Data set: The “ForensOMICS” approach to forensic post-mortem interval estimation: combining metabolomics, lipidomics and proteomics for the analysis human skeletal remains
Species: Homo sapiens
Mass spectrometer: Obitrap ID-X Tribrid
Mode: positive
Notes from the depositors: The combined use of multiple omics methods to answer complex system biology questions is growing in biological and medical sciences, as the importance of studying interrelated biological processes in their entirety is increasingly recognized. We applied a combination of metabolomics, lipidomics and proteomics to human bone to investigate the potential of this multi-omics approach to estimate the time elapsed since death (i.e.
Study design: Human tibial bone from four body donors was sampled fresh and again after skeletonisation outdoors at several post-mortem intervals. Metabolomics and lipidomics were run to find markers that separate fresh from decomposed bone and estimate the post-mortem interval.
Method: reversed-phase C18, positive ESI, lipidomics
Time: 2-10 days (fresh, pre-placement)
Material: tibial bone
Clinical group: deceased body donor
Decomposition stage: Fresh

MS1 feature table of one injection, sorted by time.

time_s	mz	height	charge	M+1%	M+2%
354	601.4716	8.0e5	-	-	-
354	621.3939	7.9e5	-	-	-
354	775.9875	7.9e5	-	-	-
354	598.4199	7.8e5	-	-	-
354	680.4750	7.1e5	-	-	-
354	915.6923	7.0e5	-	-	-
354	380.3383	7.0e5	-	-	-
354	363.3115	7.0e5	-	-	-
354	526.3960	6.6e5	-	-	-
354	643.9092	6.4e5	-	-	-
354	716.5165	6.3e5	-	-	-
355	828.6554	1.6e6	-	-	-
355	856.6856	1.1e6	1	37	-
355	1012.7653	7.7e5	-	-	-
355	967.6654	7.4e5	2	91	-
355	1170.8575	7.2e5	-	-	-
355	930.7042	6.8e5	-	-	-
355	569.0702	6.8e5	-	-	-
355	804.6041	6.4e5	-	-	-
358	513.8898	1.7e6	-	-	-
358	655.4917	1.7e6	-	-	-
358	554.0599	1.3e6	-	-	-
358	650.5366	8.8e5	-	-	-
358	597.7520	8.5e5	-	-	-
358	510.0342	7.7e5	-	-	-
358	508.3267	6.8e5	-	-	-
360	808.6297	1.4e6	-	-	-
360	619.5302	1.4e6	-	-	-
360	869.6901	6.3e5	-	-	-
361	1001.7300	6.5e5	-	-	-
361	997.7746	2.2e6	-	-	-
361	683.6024	1.8e6	1	22	-
361	821.6337	1.1e6	-	-	-
361	986.7419	8.3e5	-	-	-
361	656.4956	7.5e5	-	-	-
361	539.7191	6.9e5	-	-	-
361	825.5860	6.5e5	-	-	-
363	534.0533	1.7e6	-	-	-
364	508.3266	7.9e5	-	-	-
364	569.0696	6.6e5	-	-	-
365	881.6904	1.3e6	-	-	-
365	553.7260	1.2e6	-	-	-
365	1020.7717	1.2e6	-	-	-
365	666.1323	9.9e5	-	-	-
367	997.6961	6.6e5	-	-	-
367	523.0023	7.2e5	-	-	-
368	534.3881	1.2e6	-	-	-
368	800.6238	8.3e5	-	-	-
368	519.7125	7.4e5	-	-	-
368	552.3532	7.3e5	-	-	-
369	766.6199	6.3e5	-	-	-
369	996.7702	3.3e6	-	-	-
369	670.5629	3.2e6	1	53	-
369	968.7367	2.4e6	-	-	-
369	592.7549	2.1e6	-	-	-
369	644.5471	2.1e6	1	44	-
369	1008.8061	1.5e6	1	77	29
369	959.7202	1.0e6	-	-	-
369	1038.7795	9.6e5	-	-	-
369	955.6846	8.1e5	-	-	-
369	651.4569	8.0e5	-	-	-
369	1126.8309	7.1e5	-	-	-
369	754.6195	6.4e5	-	-	-
369	820.6681	6.3e5	-	-	-
370	848.6616	3.8e6	1	48	-
370	527.9054	3.0e6	-	-	-
370	594.4462	2.8e6	-	-	-
370	1006.7910	2.5e6	-	-	-
370	836.6611	2.5e6	1	47	-
370	705.0134	2.5e6	-	-	-
370	698.5939	2.4e6	1	47	-
370	876.6938	2.1e6	1	53	-
370	906.7024	2.0e6	-	-	-
370	778.5482	1.8e6	-	-	-
370	1002.7591	1.7e6	1	59	-
370	672.5772	1.7e6	1	36	-
370	568.4013	1.6e6	-	-	-
370	795.6181	1.4e6	-	-	-
370	703.5401	1.3e6	-	-	-
370	578.4141	1.3e6	-	-	-
370	801.5852	1.3e6	-	-	-
370	598.0870	1.1e6	-	-	-
370	378.3593	9.7e5	-	-	-
370	910.1255	9.4e5	-	-	-
370	859.1043	9.3e5	-	-	-
370	1024.8001	8.8e5	-	-	-
370	924.7119	8.7e5	-	-	-
370	506.3939	8.6e5	-	-	-
370	1021.7749	8.4e5	-	-	-
370	797.4985	8.3e5	-	-	-
370	591.4991	8.3e5	-	-	-
370	596.5106	8.2e5	-	-	-
370	646.9714	8.1e5	-	-	-
370	993.8149	8.1e5	-	-	-
370	599.3808	7.8e5	-	-	-
370	709.9484	7.7e5	-	-	-
370	930.7044	7.1e5	-	-	-
370	753.9745	6.9e5	-	-	-
370	672.4909	6.8e5	-	-	-
370	627.1031	6.8e5	3	81	-
